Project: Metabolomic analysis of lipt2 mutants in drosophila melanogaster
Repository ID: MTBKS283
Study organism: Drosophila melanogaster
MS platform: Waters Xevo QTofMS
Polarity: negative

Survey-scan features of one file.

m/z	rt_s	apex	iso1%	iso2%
102.957	817	8.1e0	-	-
174.959	817	2.0e0	-	-
128.003	818	9.1e0	-	-
121.036	818	3.0e0	-	-
170.087	819	4.1e0	-	-
228.992	819	4.1e0	-	-
202.983	820	4.1e0	-	-
60.420	822	2.0e0	-	-
70.946	822	4.1e0	-	-
212.980	822	4.1e0	-	-
157.992	822	3.0e0	-	-
101.027	824	4.1e0	-	-
59.807	824	3.0e0	-	-
113.987	825	3.4e0	-	-
114.990	825	3.0e0	-	-
102.056	825	2.0e0	-	-
128.960	826	1.3e1	-	-
87.043	828	7.1e0	-	-
60.017	829	1.3e1	-	-
703.265	829	6.1e0	-	-
105.017	829	5.1e0	-	-
717.287	829	4.1e0	-	-
70.951	829	4.1e0	-	-
308.194	829	1.1e1	-	-
776.297	829	6.1e0	-	-
91.002	830	6.8e0	-	-
775.272	831	1.1e1	-	-
657.275	831	9.1e0	-	-
104.952	831	4.1e0	-	-
73.031	831	4.1e0	-	-
222.076	831	2.0e0	-	-
114.056	831	6.1e0	-	-
129.095	831	5.1e0	-	-
103.039	831	3.0e0	-	-
212.129	832	5.5e0	-	-
158.987	833	1.4e1	-	-
96.969	833	1.0e1	-	-
184.098	833	5.5e0	-	-
228.164	836	1.4e1	-	-
675.586	836	1.0e1	-	-
70.946	836	4.1e0	-	-
157.088	837	6.1e0	-	-
169.052	837	4.1e0	-	-
96.043	837	4.1e0	-	-
432.240	838	4.0e0	-	-
328.220	838	7.0e0	-	-
216.163	838	3.0e0	-	-
241.146	839	1.1e1	-	-
385.302	839	1.1e1	-	-
215.167	839	5.1e0	-	-
336.207	839	4.2e0	-	-
115.035	839	3.0e0	-	-
143.023	840	1.1e1	-	-
347.179	840	8.2e0	-	-
315.227	841	9.3e0	-	-
132.990	841	6.8e0	-	-
223.019	843	8.4e0	-	-
179.056	843	6.1e0	-	-
277.175	843	3.0e0	-	-
463.158	843	2.0e0	-	-
263.134	844	1.0e1	-	-
248.972	845	8.6e0	-	-
447.063	845	4.1e0	-	-
128.004	845	9.1e0	-	-
98.941	845	4.1e0	-	-
128.009	846	7.1e0	-	-
87.046	846	7.1e0	-	-
121.031	846	5.1e0	-	-
169.054	847	4.1e0	-	-
194.088	847	1.2e1	-	-
200.089	847	4.1e0	-	-
171.114	847	3.0e0	-	-
398.312	848	1.2e1	-	-
101.934	848	7.1e0	-	-
168.991	849	6.1e0	-	-
615.396	851	7.1e0	-	-
629.101	852	1.2e1	-	-
105.015	852	8.7e0	-	-
212.984	852	8.1e0	-	-
565.091	856	1.2e1	-	-
947.469	857	9.1e0	-	-
503.373	859	8.1e0	-	-
128.007	860	1.3e1	-	-
391.228	860	1.2e1	-	-
70.949	860	8.1e0	-	-
115.075	863	7.1e0	-	-
635.266	863	7.1e0	-	-
105.017	863	6.1e0	-	-
87.040	864	1.0e1	-	-
128.012	864	9.1e0	-	-
113.990	865	7.2e0	-	-
125.042	866	9.1e0	-	-
168.991	868	1.1e1	-	-
61.988	868	6.1e0	-	-
126.934	869	7.1e0	-	-
201.865	870	8.6e0	-	-
116.929	870	6.1e0	-	-
128.002	871	9.1e0	-	-
155.071	871	6.0e0	-	-
300.268	872	1.2e1	-	-
68.996	873	6.1e0	-	-
291.206	873	1.5e1	-	-
99.006	873	4.1e0	-	-
91.006	877	1.0e1	-	-
157.088	879	7.1e0	-	-
681.307	880	1.2e1	-	-
585.503	880	4.1e0	-	-
121.027	881	5.1e0	-	-
566.353	882	1.5e1	-	-
142.978	882	6.1e0	-	-
91.006	882	1.0e1	-	-
591.258	885	1.4e1	-	-
378.269	885	1.2e1	-	-
115.920	885	1.4e1	-	-
105.020	886	1.2e1	-	-
495.318	886	8.5e0	-	-
131.153	887	1.5e1	-	-
715.562	887	1.3e1	-	-
143.030	887	7.1e0	-	-
277.217	888	1.5e1	-	-
121.031	888	7.1e0	-	-
356.243	889	1.1e1	-	-
301.236	890	1.1e1	-	-
231.871	892	1.4e1	-	-
419.242	892	1.2e1	-	-
232.870	892	1.2e1	-	-
116.927	892	1.2e1	-	-
212.980	892	7.1e0	-	-
368.261	893	8.8e0	-	-
96.966	893	5.7e0	-	-
200.170	894	8.1e0	-	-
920.674	895	1.5e1	-	-
142.022	895	1.1e1	-	-
135.045	895	5.9e0	-	-
91.004	896	1.4e1	-	-
593.285	896	1.2e1	-	-
99.008	898	7.1e0	-	-
179.063	898	6.1e0	-	-
83.028	898	4.1e0	-	-
451.330	899	1.1e1	-	-
449.311	899	9.2e0	-	-
180.971	899	6.1e0	-	-
341.113	901	5.1e0	-	-
282.256	902	9.1e0	-	-
135.895	903	1.1e1	-	-
589.283	906	1.0e1	-	-
105.020	906	8.1e0	-	-
101.836	906	5.1e0	-	-
902.490	906	1.1e1	-	-
116.927	910	1.4e1	-	-
157.012	913	7.9e0	-	-
234.987	914	8.7e0	-	-
104.955	914	7.7e0	-	-
97.008	914	4.1e0	-	-
91.002	915	1.3e1	-	-
311.297	915	7.1e0	-	-
168.986	916	9.1e0	-	-
307.229	917	1.3e1	-	-
579.384	917	6.1e0	-	-
227.200	917	9.1e0	-	-
129.974	917	7.1e0	-	-
143.109	918	6.1e0	-	-
115.075	918	4.7e0	-	-
803.500	918	2.0e0	-	-
632.494	919	1.2e1	-	-
401.136	919	5.1e0	-	-
277.214	920	7.1e0	-	-
328.210	920	7.1e0	-	-
329.277	920	7.1e0	-	-
110.978	920	4.1e0	-	-
351.248	920	1.2e1	-	-
126.934	920	1.0e1	-	-
171.138	920	7.1e0	-	-
316.959	920	6.1e0	-	-
645.439	920	3.0e0	-	-
125.045	921	1.1e1	-	-
403.266	921	8.6e0	-	-
61.991	921	3.0e0	-	-
60.016	922	8.0e0	-	-
293.168	922	4.1e0	-	-
115.368	922	3.3e0	-	-
71.013	922	3.0e0	-	-
329.261	922	6.1e0	-	-
461.343	923	1.2e1	-	-
116.931	923	6.1e0	-	-
84.995	923	4.1e0	-	-
394.382	924	1.1e1	-	-
105.019	924	7.1e0	-	-
691.444	924	3.0e0	-	-
491.364	926	1.4e1	-	-
700.492	926	1.4e1	-	-
97.009	926	2.0e0	-	-
197.003	927	1.1e1	-	-
98.942	927	6.1e0	-	-
571.435	927	3.0e0	-	-
96.964	927	2.0e0	-	-
341.100	927	7.1e0	-	-
356.233	928	3.0e0	-	-
715.521	929	1.6e1	-	-
896.587	929	6.5e0	-	-
716.781	929	4.8e0	-	-
641.447	930	5.1e0	-	-
113.988	931	1.1e1	-	-
182.990	931	1.0e1	-	-
212.978	931	5.1e0	-	-
804.557	931	2.5e0	-	-
91.001	931	1.1e1	-	-
307.017	934	9.1e0	-	-
120.040	934	4.1e0	-	-
83.009	934	3.0e0	-	-
662.487	935	1.1e1	-	-
829.577	935	9.1e0	-	-
115.041	935	7.1e0	-	-
529.242	935	3.0e0	-	-
239.064	935	2.0e0	-	-
465.349	936	1.4e1	-	-
539.444	936	1.3e1	-	-
280.233	936	1.0e1	-	-
663.478	936	1.0e1	-	-
422.415	936	6.1e0	-	-
339.230	936	9.8e0	-	-
105.018	936	8.1e0	-	-
234.984	936	6.1e0	-	-
171.022	936	4.1e0	-	-
84.995	936	2.0e0	-	-
60.019	937	6.1e0	-	-
825.440	937	2.0e0	-	-
131.940	938	9.0e0	-	-
683.519	938	1.3e1	-	-
114.052	938	8.1e0	-	-
341.110	939	7.1e0	-	-
309.021	939	6.1e0	-	-
115.037	940	5.0e0	-	-
169.071	941	2.0e0	-	-
938.549	941	3.0e0	-	-
885.569	942	1.0e1	-	-
585.461	942	3.0e0	-	-
101.027	943	2.0e0	-	-
180.973	943	9.5e0	-	-
98.938	943	6.5e0	-	-
341.101	943	6.0e0	-	-
143.106	944	6.1e0	-	-
171.138	944	6.1e0	-	-
112.049	944	2.0e0	-	-
166.994	945	5.1e0	-	-
391.291	945	6.1e0	-	-
896.573	946	1.5e1	-	-
790.552	946	7.1e0	-	-
911.578	946	6.1e0	-	-
197.005	947	1.3e1	-	-
194.991	947	1.2e1	-	-
60.021	947	4.1e0	-	-
123.015	947	3.0e0	-	-
115.921	948	5.1e0	-	-
117.055	948	5.1e0	-	-
876.507	949	1.0e1	-	-
126.935	949	9.1e0	-	-
782.513	949	6.1e0	-	-
713.537	949	5.1e0	-	-
83.006	949	2.0e0	-	-
87.048	950	2.0e0	-	-
844.606	950	1.0e1	-	-
260.971	950	7.1e0	-	-
323.222	950	7.1e0	-	-
776.539	950	5.1e0	-	-
280.233	951	1.0e1	-	-
884.579	951	6.1e0	-	-
68.996	951	5.1e0	-	-
101.059	951	4.1e0	-	-
109.037	951	4.1e0	-	-
226.147	951	3.0e0	-	-
687.554	952	9.1e0	-	-
330.975	952	9.1e0	-	-
142.983	952	5.7e0	-	-
98.938	952	1.0e1	-	-
97.014	952	9.1e0	-	-
146.054	952	4.1e0	-	-
82.946	952	3.0e0	-	-
684.546	953	8.1e0	-	-
87.009	953	6.1e0	-	-
301.243	953	5.1e0	-	-
479.362	954	1.1e1	-	-
138.018	954	3.0e0	-	-
115.037	955	9.4e0	-	-
323.213	955	1.0e1	-	-
84.986	955	5.3e0	-	-
349.233	955	4.1e0	-	-
125.046	955	4.1e0	-	-
194.990	957	1.3e1	-	-
873.579	957	9.1e0	-	-
282.261	957	6.1e0	-	-
302.977	957	1.0e1	-	-
84.992	957	9.1e0	-	-
461.331	957	6.1e0	-	-
308.215	957	2.0e0	-	-
102.957	958	1.5e1	-	-
234.989	959	1.2e1	-	-
339.232	959	1.2e1	-	-
104.951	959	4.1e0	-	-
109.042	959	4.1e0	-	-
168.987	960	1.1e1	-	-
68.993	960	6.1e0	-	-
713.568	960	5.1e0	-	-
507.339	960	5.1e0	-	-
256.119	960	2.0e0	-	-
845.629	961	1.5e1	-	-
148.060	961	5.1e0	-	-
715.553	962	4.1e0	-	-
141.229	962	4.1e0	-	-
351.253	962	9.0e0	-	-
128.038	962	8.1e0	-	-
129.975	962	7.1e0	-	-
370.953	962	5.1e0	-	-
239.075	962	5.1e0	-	-
505.343	963	1.5e1	-	-
329.266	963	1.4e1	-	-
899.588	963	7.1e0	-	-
87.039	963	3.0e0	-	-
280.238	964	1.4e1	-	-
200.175	964	1.0e1	-	-
98.940	964	8.1e0	-	-
115.033	964	8.1e0	-	-
966.583	964	6.1e0	-	-
142.448	964	4.1e0	-	-
404.266	964	3.0e0	-	-
224.026	964	2.0e0	-	-
179.058	964	5.1e0	-	-
82.946	964	5.1e0	-	-
101.026	964	3.0e0	-	-
460.327	965	1.4e1	-	-
311.295	965	9.1e0	-	-
285.264	965	6.1e0	-	-
118.992	965	3.0e0	-	-
227.203	966	1.5e1	-	-
844.601	966	8.1e0	-	-
740.524	966	6.3e0	-	-
135.046	966	5.1e0	-	-
145.053	967	2.0e0	-	-
700.516	968	1.2e1	-	-
370.966	968	8.1e0	-	-
171.139	968	7.1e0	-	-
113.167	968	3.0e0	-	-
479.351	969	8.1e0	-	-
220.086	969	5.1e0	-	-
61.989	969	4.1e0	-	-
157.084	969	4.1e0	-	-
121.035	969	8.0e0	-	-
723.453	969	6.1e0	-	-
359.003	969	5.1e0	-	-
101.021	969	4.1e0	-	-
105.022	970	1.1e1	-	-
804.603	970	6.1e0	-	-
94.983	970	3.0e0	-	-
113.993	971	1.5e1	-	-
387.121	971	9.1e0	-	-
104.954	971	7.1e0	-	-
639.522	971	5.1e0	-	-
738.518	971	4.1e0	-	-
295.223	971	2.0e0	-	-
100.015	971	2.0e0	-	-
168.987	971	9.4e0	-	-
282.251	971	8.1e0	-	-
128.511	971	2.1e0	-	-
588.910	972	7.1e0	-	-
143.100	972	3.0e0	-	-
132.655	972	2.0e0	-	-
351.248	973	1.1e1	-	-
129.977	973	1.0e1	-	-
115.037	973	6.4e0	-	-
83.015	973	5.1e0	-	-
123.008	973	3.0e0	-	-
128.749	973	3.0e0	-	-
505.334	973	1.5e1	-	-
301.242	973	9.6e0	-	-
114.993	973	5.8e0	-	-
68.998	973	5.1e0	-	-
110.986	973	4.1e0	-	-
830.579	973	3.0e0	-	-
323.220	974	8.1e0	-	-
126.935	975	7.5e0	-	-
198.930	975	5.1e0	-	-
114.517	975	2.0e0	-	-
339.237	976	1.0e1	-	-
182.995	976	7.1e0	-	-
84.987	976	6.1e0	-	-
141.827	976	2.0e0	-	-
460.329	976	1.4e1	-	-
87.044	976	5.0e0	-	-
223.024	977	1.3e1	-	-
209.008	977	1.2e1	-	-
438.953	977	5.1e0	-	-
179.054	978	7.1e0	-	-
68.998	978	5.1e0	-	-
358.999	978	5.1e0	-	-
194.991	978	1.2e1	-	-
506.331	978	7.1e0	-	-
452.938	979	1.0e1	-	-
200.855	979	8.1e0	-	-
121.027	979	4.1e0	-	-
123.015	979	4.1e0	-	-
